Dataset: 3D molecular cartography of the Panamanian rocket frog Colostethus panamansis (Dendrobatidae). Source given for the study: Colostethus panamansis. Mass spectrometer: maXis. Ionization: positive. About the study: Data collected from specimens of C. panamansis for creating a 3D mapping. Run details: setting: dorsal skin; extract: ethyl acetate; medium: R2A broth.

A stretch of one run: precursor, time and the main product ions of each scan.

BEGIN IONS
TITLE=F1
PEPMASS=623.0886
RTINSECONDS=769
623.087 100
558.068 34
541.068 8
540.052 85
478.036 23
477.048 7
476.035 23
458.030 9
456.024 20
416.000 13
414.017 8
394.010 14
329.979 7
287.972 9
END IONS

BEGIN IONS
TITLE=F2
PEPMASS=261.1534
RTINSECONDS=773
261.155 100
259.213 5
259.129 5
187.104 5
167.090 5
153.056 6
150.132 6
148.084 6
116.859 9
END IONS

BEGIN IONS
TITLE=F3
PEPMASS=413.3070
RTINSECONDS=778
411.347 64
355.319 84
301.155 69
270.036 56
251.130 63
239.100 93
227.110 58
206.099 49
193.100 56
189.030 100
182.113 64
163.134 99
139.130 58
107.091 51
END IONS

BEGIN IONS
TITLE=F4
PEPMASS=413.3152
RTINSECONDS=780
411.352 59
357.189 54
356.256 100
355.180 63
311.219 64
287.085 53
280.034 66
253.098 74
218.107 75
212.089 53
163.138 95
139.103 57
136.129 51
103.128 64
END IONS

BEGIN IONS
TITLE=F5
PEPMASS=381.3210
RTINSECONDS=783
381.320 100
340.385 10
337.262 9
336.255 46
322.234 7
295.228 9
292.199 15
291.198 30
279.193 15
263.165 18
234.132 23
225.168 16
209.098 7
126.099 16
END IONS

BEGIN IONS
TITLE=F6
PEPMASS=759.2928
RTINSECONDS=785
503.145 20
429.129 19
415.077 23
360.062 17
359.060 51
355.102 41
345.002 17
300.088 25
299.089 100
281.076 22
239.117 44
225.062 23
167.070 38
149.057 32
END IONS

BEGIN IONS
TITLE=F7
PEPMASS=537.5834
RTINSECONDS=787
381.307 6
300.339 6
299.327 12
283.306 32
283.050 6
282.301 100
281.332 9
281.302 10
179.151 4
109.109 4
END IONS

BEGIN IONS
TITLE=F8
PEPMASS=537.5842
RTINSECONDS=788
461.316 4
299.333 21
283.307 23
282.306 100
281.318 16
END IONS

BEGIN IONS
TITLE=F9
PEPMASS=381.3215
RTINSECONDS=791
381.319 100
379.310 8
336.256 38
292.199 9
291.197 61
279.191 22
263.158 11
235.161 8
234.131 28
206.135 9
206.110 7
180.116 11
176.096 9
126.099 8
END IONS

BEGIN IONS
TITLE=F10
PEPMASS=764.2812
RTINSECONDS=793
506.150 33
417.076 41
361.058 68
360.062 45
359.062 52
301.087 80
300.091 90
299.089 100
281.075 34
241.112 38
240.114 33
239.114 44
225.063 48
167.071 50
END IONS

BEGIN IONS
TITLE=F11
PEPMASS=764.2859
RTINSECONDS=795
431.127 24
361.057 43
360.062 38
359.057 30
357.101 31
356.104 22
302.088 27
301.086 74
300.090 61
299.088 100
241.115 23
239.116 33
225.061 30
167.069 39
END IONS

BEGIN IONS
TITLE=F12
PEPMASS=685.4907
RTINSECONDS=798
682.329 100
553.412 97
497.293 53
383.278 51
373.110 59
360.072 50
359.062 87
355.089 62
303.105 49
246.145 54
225.069 54
207.111 75
184.864 54
167.071 83
END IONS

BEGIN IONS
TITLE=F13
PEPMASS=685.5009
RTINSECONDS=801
685.499 100
665.536 1
664.477 1
610.462 1
609.456 2
608.473 1
553.386 2
552.406 1
497.319 3
496.310 2
440.251 1
439.243 1
263.184 1
164.937 1
END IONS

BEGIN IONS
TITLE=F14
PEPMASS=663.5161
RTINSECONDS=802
663.521 21
608.449 13
607.452 56
552.377 23
551.380 89
497.327 9
496.320 31
495.312 100
495.195 5
440.250 13
439.243 31
383.179 13
331.183 5
311.141 5
END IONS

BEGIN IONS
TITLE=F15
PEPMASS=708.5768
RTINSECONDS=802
706.328 7
705.518 7
665.511 13
664.513 21
663.511 48
608.446 46
607.444 90
552.384 41
551.378 100
496.316 21
495.312 75
439.236 10
374.115 7
307.163 9
END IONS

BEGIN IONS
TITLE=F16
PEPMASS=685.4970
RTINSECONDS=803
685.501 100
683.546 1
665.540 1
609.460 1
608.465 1
553.384 2
552.393 1
497.315 2
496.309 2
495.314 1
441.251 1
END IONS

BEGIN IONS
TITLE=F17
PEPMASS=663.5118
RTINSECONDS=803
608.449 14
607.449 29
553.390 8
552.385 21
551.380 66
496.320 30
495.311 100
440.253 6
439.243 26
384.185 5
383.170 6
END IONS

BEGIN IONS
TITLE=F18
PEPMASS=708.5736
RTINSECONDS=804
708.582 11
665.508 7
664.524 28
663.519 68
609.450 10
608.453 51
607.448 99
553.385 14
552.381 48
551.380 96
497.316 6
496.321 24
495.313 100
439.237 17
END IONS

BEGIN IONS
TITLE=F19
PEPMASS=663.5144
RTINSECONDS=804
663.520 9
608.453 8
607.450 25
553.366 4
552.386 14
551.378 45
497.312 5
496.314 23
495.309 100
441.247 5
440.243 10
439.244 30
383.173 9
END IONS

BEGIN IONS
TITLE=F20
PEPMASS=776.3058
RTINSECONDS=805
429.128 23
373.116 12
371.137 33
360.064 13
359.060 39
357.099 19
356.104 34
355.103 100
341.049 12
300.090 22
299.091 56
285.038 21
223.083 27
167.071 13
END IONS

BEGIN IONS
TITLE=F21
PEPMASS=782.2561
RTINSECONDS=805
782.262 100
430.127 21
373.132 20
361.064 40
359.067 27
358.103 22
357.104 68
356.106 53
355.102 34
300.089 22
299.085 21
223.086 28
167.070 23
124.097 23
END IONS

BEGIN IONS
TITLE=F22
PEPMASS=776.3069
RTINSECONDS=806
430.128 11
429.125 18
373.121 13
371.134 25
360.061 11
359.061 43
357.101 20
356.103 31
355.103 100
300.088 14
299.089 55
285.034 23
225.062 13
223.083 37
END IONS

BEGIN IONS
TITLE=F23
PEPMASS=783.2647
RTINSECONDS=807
783.261 85
781.614 19
781.258 100
409.226 12
360.061 14
358.090 12
357.101 46
356.101 12
301.087 19
300.085 11
227.058 14
225.079 12
124.097 44
123.105 13
END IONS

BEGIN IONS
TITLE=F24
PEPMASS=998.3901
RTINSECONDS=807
445.167 16
430.133 29
429.129 53
373.114 17
372.128 18
371.134 40
360.065 15
359.063 32
357.104 22
356.103 45
355.100 100
299.090 48
225.065 13
223.082 12
END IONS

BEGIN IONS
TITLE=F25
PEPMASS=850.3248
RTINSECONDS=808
429.128 18
372.138 18
371.132 35
361.063 9
359.064 20
357.101 13
356.100 15
355.103 100
300.087 9
299.094 34
281.079 8
225.067 8
223.081 13
167.076 9
END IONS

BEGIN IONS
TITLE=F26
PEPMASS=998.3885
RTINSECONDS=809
445.156 18
430.129 19
429.121 38
374.111 13
373.128 13
372.131 11
371.135 37
359.059 35
357.094 19
356.103 25
355.105 100
299.091 45
285.037 21
223.083 20
END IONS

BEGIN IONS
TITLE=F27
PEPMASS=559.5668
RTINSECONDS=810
559.567 100
503.505 7
461.310 6
445.164 5
417.349 5
323.025 4
254.998 4
221.133 4
189.105 6
175.060 4
161.040 5
153.130 4
123.093 5
121.115 5
END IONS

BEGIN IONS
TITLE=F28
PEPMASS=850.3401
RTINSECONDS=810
446.153 13
429.128 20
373.116 16
371.128 25
360.058 16
359.065 21
357.100 17
356.097 19
355.100 100
300.087 21
299.087 31
297.109 18
285.040 12
281.073 13
END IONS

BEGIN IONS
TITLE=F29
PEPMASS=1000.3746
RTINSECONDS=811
445.167 23
430.126 16
429.126 16
373.119 27
372.139 19
371.136 38
359.054 39
357.099 17
356.105 30
355.101 100
299.085 42
297.108 15
239.118 16
167.067 16
END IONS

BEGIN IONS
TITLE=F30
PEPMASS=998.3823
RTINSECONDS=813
446.160 19
445.164 22
430.124 18
429.127 26
372.131 18
371.131 49
361.058 15
359.059 41
356.101 34
355.100 100
300.091 19
299.087 34
285.037 17
223.081 21
END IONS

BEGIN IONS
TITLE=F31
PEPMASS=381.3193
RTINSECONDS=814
381.318 100
336.257 52
322.250 7
292.196 8
291.200 42
265.176 8
264.192 9
234.134 14
225.175 12
206.138 9
180.117 11
152.087 12
126.108 10
112.085 15
END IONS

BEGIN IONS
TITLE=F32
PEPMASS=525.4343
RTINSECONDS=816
525.441 11
523.377 6
523.343 8
409.064 7
408.199 6
353.313 8
300.227 21
299.374 5
299.223 100
271.190 9
265.128 8
244.081 5
212.258 6
199.150 5
END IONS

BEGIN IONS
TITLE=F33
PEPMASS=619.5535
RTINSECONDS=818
619.562 84
617.646 16
617.575 19
558.080 26
540.053 100
478.043 28
476.039 18
456.040 24
416.013 22
394.005 34
376.361 19
331.977 18
330.003 15
266.199 25
END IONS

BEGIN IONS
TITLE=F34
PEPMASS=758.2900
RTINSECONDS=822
503.152 23
429.131 21
415.072 49
360.053 19
359.060 26
355.105 22
341.045 21
300.088 24
299.089 100
281.075 21
239.119 45
221.108 14
197.092 14
167.071 25
END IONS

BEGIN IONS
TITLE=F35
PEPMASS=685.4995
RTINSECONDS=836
685.493 100
683.706 4
682.332 7
664.536 5
512.164 5
507.350 4
450.301 5
429.120 5
359.065 7
355.091 6
266.198 7
239.109 7
225.058 4
196.878 5
END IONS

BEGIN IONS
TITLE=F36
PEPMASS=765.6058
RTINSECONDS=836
765.615 100
730.319 6
727.566 6
649.526 5
613.397 5
553.415 5
537.221 5
347.058 6
338.989 6
318.083 6
231.063 6
226.976 5
211.015 6
192.084 7
END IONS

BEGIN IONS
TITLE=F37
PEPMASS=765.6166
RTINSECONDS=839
765.612 100
763.622 6
551.397 6
327.057 7
304.924 5
289.200 6
272.021 6
261.155 6
248.013 8
239.044 6
226.975 13
216.078 7
199.087 6
179.138 7
END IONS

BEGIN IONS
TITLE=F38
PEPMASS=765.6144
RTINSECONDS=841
765.612 100
763.603 6
619.441 8
579.024 6
419.268 6
413.193 6
412.879 7
359.090 7
308.879 7
282.096 6
248.015 9
226.970 26
216.947 12
101.079 9
END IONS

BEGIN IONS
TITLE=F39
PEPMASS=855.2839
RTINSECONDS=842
855.288 100
852.644 10
371.132 9
361.070 8
359.076 10
357.101 22
356.105 9
355.096 7
304.050 7
301.084 12
299.091 7
226.979 11
225.083 7
223.077 7
END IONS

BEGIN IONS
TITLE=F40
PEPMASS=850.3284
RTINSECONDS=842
429.133 12
415.079 12
373.130 16
372.143 14
371.133 27
360.064 23
359.056 24
357.099 18
356.104 42
355.099 100
300.088 17
299.090 20
285.032 18
223.082 15
END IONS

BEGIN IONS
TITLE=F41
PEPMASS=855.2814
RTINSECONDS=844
855.286 100
430.133 4
372.133 4
371.129 7
360.061 4
358.103 4
357.103 9
356.100 14
355.104 8
301.089 4
299.094 10
285.037 7
251.056 6
225.084 5
END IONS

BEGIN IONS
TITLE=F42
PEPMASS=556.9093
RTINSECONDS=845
555.357 8
501.871 7
423.180 8
323.140 9
228.042 9
226.971 100
218.934 11
216.941 44
203.099 8
176.084 12
175.041 11
158.978 16
148.947 12
125.030 10
END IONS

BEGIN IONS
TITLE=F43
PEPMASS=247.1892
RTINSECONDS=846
206.161 15
190.164 8
189.109 7
180.194 9
176.114 7
165.127 11
161.113 7
160.091 9
148.100 14
136.107 8
124.097 100
109.077 8
108.051 8
107.068 9
END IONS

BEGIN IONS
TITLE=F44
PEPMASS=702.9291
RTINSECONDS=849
362.959 13
226.972 100
158.977 22
END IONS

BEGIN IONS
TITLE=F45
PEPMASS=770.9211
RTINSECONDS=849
430.954 12
362.958 20
294.966 5
226.972 100
158.979 11
END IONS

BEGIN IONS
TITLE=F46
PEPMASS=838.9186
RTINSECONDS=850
566.944 5
498.949 12
430.956 35
362.959 43
294.962 9
226.973 100
158.980 8
END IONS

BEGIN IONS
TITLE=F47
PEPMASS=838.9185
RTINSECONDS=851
566.948 6
498.947 10
431.960 4
430.953 39
362.960 39
294.965 12
226.973 100
158.978 8
END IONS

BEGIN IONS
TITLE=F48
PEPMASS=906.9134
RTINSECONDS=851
566.940 10
498.946 20
431.956 5
430.952 46
362.959 52
294.967 15
227.978 6
226.972 100
158.980 13
END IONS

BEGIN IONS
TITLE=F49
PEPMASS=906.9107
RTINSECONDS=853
634.927 5
566.944 10
498.950 16
430.956 49
362.962 60
294.969 11
226.972 100
158.979 7
END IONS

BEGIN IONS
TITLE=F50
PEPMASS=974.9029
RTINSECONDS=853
770.921 5
702.932 7
634.931 8
566.939 19
498.948 19
431.953 4
430.954 77
363.959 5
362.961 66
294.965 14
226.972 100
158.978 13
END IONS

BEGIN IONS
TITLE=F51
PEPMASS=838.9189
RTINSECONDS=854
498.949 8
430.953 31
362.960 35
294.964 9
226.972 100
158.978 10
END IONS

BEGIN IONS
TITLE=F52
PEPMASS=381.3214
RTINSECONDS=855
381.322 100
337.262 16
336.259 78
292.201 10
291.196 77
279.197 20
263.165 15
236.149 15
234.134 41
225.180 9
206.133 9
180.117 10
126.102 15
112.086 12
END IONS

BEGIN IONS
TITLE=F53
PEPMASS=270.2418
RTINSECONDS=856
254.310 7
226.185 12
226.158 10
225.179 100
207.166 19
189.138 9
172.109 10
169.120 11
168.117 40
148.100 9
140.118 24
124.098 23
123.090 9
98.068 12
END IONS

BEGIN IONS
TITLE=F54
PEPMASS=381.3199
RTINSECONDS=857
381.320 97
337.261 14
336.260 91
322.250 15
320.223 12
292.198 16
291.196 100
279.198 26
263.161 9
234.134 32
225.178 16
206.142 9
180.117 12
157.151 13
END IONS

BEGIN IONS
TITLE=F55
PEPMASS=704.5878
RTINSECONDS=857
564.556 63
563.553 100
562.533 23
561.540 45
325.307 9
313.301 6
251.258 9
239.258 6
233.244 6
226.969 9
164.021 7
158.982 9
121.108 7
95.096 9
END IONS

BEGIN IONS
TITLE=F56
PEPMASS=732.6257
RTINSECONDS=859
593.603 18
592.597 48
592.548 9
591.586 100
590.574 30
589.568 20
448.364 6
353.338 7
313.288 8
309.323 6
279.293 8
261.272 6
109.117 13
97.112 7
END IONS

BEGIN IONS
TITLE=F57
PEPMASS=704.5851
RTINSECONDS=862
565.568 19
564.561 71
563.553 100
562.546 42
561.544 52
325.317 14
294.301 15
251.258 8
174.082 8
163.163 8
149.142 8
137.145 9
135.131 12
97.108 9
END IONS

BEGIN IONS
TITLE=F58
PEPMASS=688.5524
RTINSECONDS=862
685.473 9
550.529 10
549.543 31
548.523 64
547.527 100
489.828 11
452.172 10
312.291 9
311.276 10
237.247 22
219.234 11
217.062 11
121.114 25
95.093 11
END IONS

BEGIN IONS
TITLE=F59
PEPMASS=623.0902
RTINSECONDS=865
623.086 97
558.066 42
541.058 12
540.056 100
478.032 43
476.033 22
458.024 8
456.031 19
416.009 23
414.011 23
394.003 27
351.991 11
331.986 15
329.986 8
END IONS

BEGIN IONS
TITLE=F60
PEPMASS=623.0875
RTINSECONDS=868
623.088 100
558.065 34
541.054 11
540.055 98
478.034 43
476.037 25
458.028 8
456.027 26
416.010 16
414.013 17
394.007 26
351.992 9
331.984 20
289.971 10
END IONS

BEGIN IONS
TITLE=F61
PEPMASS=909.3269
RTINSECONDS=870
884.705 6
622.086 8
567.185 9
528.007 6
405.112 25
261.063 6
244.049 6
243.048 100
225.030 12
213.148 7
187.125 6
127.047 9
99.058 7
97.027 6
END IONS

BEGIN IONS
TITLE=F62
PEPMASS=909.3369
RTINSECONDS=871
653.037 6
603.896 7
567.162 7
405.122 25
378.176 6
294.999 6
264.985 7
261.062 15
244.052 8
243.049 100
200.927 6
145.053 10
127.048 7
98.992 16
END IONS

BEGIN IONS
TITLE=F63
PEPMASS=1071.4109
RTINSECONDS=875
993.033 7
920.120 7
861.959 7
830.481 8
828.573 7
807.378 8
728.520 7
603.973 7
567.184 8
423.142 10
405.111 50
387.232 6
261.059 8
243.048 100
END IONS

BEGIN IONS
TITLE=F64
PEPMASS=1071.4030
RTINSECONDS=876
881.214 5
729.235 4
567.179 12
407.112 5
405.118 47
261.060 9
245.055 5
244.055 7
243.049 100
163.073 6
END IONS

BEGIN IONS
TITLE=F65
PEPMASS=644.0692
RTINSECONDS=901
644.071 100
583.187 8
582.061 12
566.646 10
519.370 8
512.007 8
483.998 8
478.871 11
474.863 8
438.122 11
433.088 9
427.130 9
404.085 8
155.118 8
END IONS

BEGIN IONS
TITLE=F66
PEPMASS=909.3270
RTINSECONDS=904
656.291 5
622.076 9
590.910 5
561.923 6
550.082 6
405.115 30
244.050 9
243.046 100
242.730 5
225.036 5
145.063 6
127.050 9
98.993 17
97.038 6
END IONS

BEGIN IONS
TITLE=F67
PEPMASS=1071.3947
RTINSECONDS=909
1049.686 6
907.765 7
861.672 6
675.129 6
622.094 18
568.196 6
567.180 16
535.330 6
484.996 6
405.119 87
244.048 14
243.050 100
225.045 6
97.042 8
END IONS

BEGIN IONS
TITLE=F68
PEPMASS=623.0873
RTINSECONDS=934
623.087 100
558.066 30
541.058 10
540.054 89
478.032 36
476.035 19
458.025 7
456.025 18
416.010 12
414.011 13
394.004 22
351.991 9
331.983 10
289.967 6
END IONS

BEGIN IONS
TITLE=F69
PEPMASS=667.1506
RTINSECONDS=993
623.084 20
622.092 100
581.089 8
571.110 6
540.053 12
515.980 6
459.941 6
456.020 8
450.243 8
442.986 6
413.689 6
351.130 6
219.132 6
152.073 7
END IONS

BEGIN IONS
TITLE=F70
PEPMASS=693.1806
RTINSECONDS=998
623.099 11
622.088 100
600.237 8
563.152 8
542.114 19
534.892 8
478.035 12
458.900 8
395.149 8
378.850 8
330.079 14
318.657 9
152.077 8
136.074 36
END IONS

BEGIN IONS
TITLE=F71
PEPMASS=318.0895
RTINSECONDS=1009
237.033 5
224.117 5
221.106 13
220.104 100
220.064 5
204.101 10
203.101 17
202.083 31
193.102 5
191.067 5
179.084 9
178.092 28
177.139 5
177.093 8
END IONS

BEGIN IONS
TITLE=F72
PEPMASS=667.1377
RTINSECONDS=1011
624.098 11
623.091 17
622.084 100
588.125 6
558.036 6
540.041 8
528.914 6
479.023 7
440.903 6
440.024 11
414.011 8
311.975 6
287.974 6
154.075 6
END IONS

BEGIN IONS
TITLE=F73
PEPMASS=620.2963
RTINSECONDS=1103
558.067 33
541.059 10
540.054 100
478.032 39
476.035 21
458.025 6
456.028 20
416.010 12
414.012 10
394.005 22
373.999 4
351.992 9
331.984 12
290.955 6
END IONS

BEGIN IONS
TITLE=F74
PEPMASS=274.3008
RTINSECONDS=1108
274.299 100
272.292 5
256.286 40
254.269 7
231.253 3
230.253 5
227.139 4
211.157 4
203.091 5
198.141 4
173.099 4
131.982 4
121.118 4
102.100 6
END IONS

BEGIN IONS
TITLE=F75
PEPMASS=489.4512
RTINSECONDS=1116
489.449 51
446.387 39
445.391 27
444.387 100
426.377 8
411.214 7
369.312 9
365.142 7
273.959 7
268.035 9
264.115 9
195.112 7
123.126 8
123.091 12
END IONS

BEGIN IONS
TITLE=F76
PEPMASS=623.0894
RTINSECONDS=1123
623.088 100
558.067 34
541.058 12
540.054 99
478.031 40
476.035 23
456.026 22
416.009 16
414.011 16
394.005 23
353.988 6
351.989 9
331.984 14
289.968 7
END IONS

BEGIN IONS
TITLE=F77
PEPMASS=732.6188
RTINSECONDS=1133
622.101 6
593.612 7
592.595 25
591.587 100
590.573 21
589.575 24
460.121 7
450.119 6
385.274 7
353.345 7
313.302 10
282.318 6
279.964 6
262.123 7
END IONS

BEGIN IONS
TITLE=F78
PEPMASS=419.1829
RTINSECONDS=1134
381.313 5
283.156 62
248.933 5
221.119 9
220.115 23
177.063 6
167.120 5
147.125 31
138.041 6
137.035 100
131.101 5
130.097 8
129.114 9
97.074 6
END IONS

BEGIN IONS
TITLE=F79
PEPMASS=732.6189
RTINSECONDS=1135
730.358 11
729.703 8
682.408 8
593.583 10
592.591 34
591.583 100
590.573 28
589.579 37
332.049 8
305.135 8
261.289 8
239.264 16
137.145 9
123.046 8
END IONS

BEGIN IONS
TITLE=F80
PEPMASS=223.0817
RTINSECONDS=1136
209.029 100
208.052 57
207.048 75
204.101 24
197.046 31
193.011 31
191.016 48
178.144 24
177.103 30
159.130 23
143.089 27
137.101 40
125.090 36
119.013 23
END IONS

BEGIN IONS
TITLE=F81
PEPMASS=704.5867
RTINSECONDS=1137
565.555 14
564.565 31
563.551 100
562.544 15
561.542 32
463.135 6
311.290 10
294.301 6
239.261 7
237.244 6
233.240 8
213.102 6
135.130 5
99.088 6
END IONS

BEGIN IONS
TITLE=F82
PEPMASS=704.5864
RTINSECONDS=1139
565.547 5
564.557 44
563.555 100
562.545 15
561.536 28
561.478 6
339.205 6
325.297 6
295.313 6
294.306 11
251.262 7
139.126 6
123.123 5
109.110 6
END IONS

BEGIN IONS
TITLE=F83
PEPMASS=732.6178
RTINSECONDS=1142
729.719 7
593.601 9
592.589 32
591.586 100
590.574 21
589.573 22
383.278 5
353.333 8
322.346 9
321.184 6
279.295 5
239.257 9
197.097 6
121.110 5
END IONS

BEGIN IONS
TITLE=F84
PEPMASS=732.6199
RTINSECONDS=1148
729.446 5
689.353 6
593.600 13
592.587 41
591.588 100
590.579 20
589.573 40
313.297 7
297.150 5
291.143 5
251.257 6
113.105 5
97.110 7
95.093 5
END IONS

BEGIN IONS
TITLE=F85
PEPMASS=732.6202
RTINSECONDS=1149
593.583 11
592.593 51
591.583 100
590.565 16
589.578 37
421.295 5
392.361 4
322.347 6
279.284 5
123.127 4
115.086 4
109.111 7
END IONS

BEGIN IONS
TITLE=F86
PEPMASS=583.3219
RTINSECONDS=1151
583.330 100
558.069 8
537.358 7
431.156 6
423.237 6
331.262 6
283.153 6
246.028 5
237.147 6
235.132 7
135.010 6
125.032 6
115.092 7
109.046 6
END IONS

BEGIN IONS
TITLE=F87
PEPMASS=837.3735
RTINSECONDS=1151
837.370 100
748.366 10
747.360 12
549.656 5
429.305 5
382.148 5
343.100 5
284.221 5
265.132 6
264.222 6
229.070 5
210.209 5
128.141 5
99.054 5
END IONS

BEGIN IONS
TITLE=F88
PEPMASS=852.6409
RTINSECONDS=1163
773.530 10
654.269 7
550.540 33
549.539 100
483.225 7
355.113 8
304.105 7
286.093 10
239.262 16
220.061 8
188.106 16
152.086 8
123.091 9
95.096 7
END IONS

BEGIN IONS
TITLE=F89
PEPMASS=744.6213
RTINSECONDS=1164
625.268 8
605.588 11
604.602 29
603.590 100
397.251 10
325.298 12
267.147 8
262.197 14
235.178 9
184.085 15
163.166 10
125.075 8
99.087 11
95.086 9
END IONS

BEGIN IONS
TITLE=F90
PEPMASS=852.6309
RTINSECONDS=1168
816.625 8
768.612 8
618.012 8
551.566 16
551.540 11
550.539 26
549.542 100
240.267 9
239.258 8
220.055 19
219.190 7
188.109 8
169.106 10
125.140 8
END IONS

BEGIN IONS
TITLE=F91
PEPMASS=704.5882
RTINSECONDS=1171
565.560 16
564.559 57
563.556 100
562.540 14
561.547 22
325.298 7
319.333 7
311.181 7
252.262 8
237.252 8
233.250 10
221.255 8
135.129 7
125.144 8
END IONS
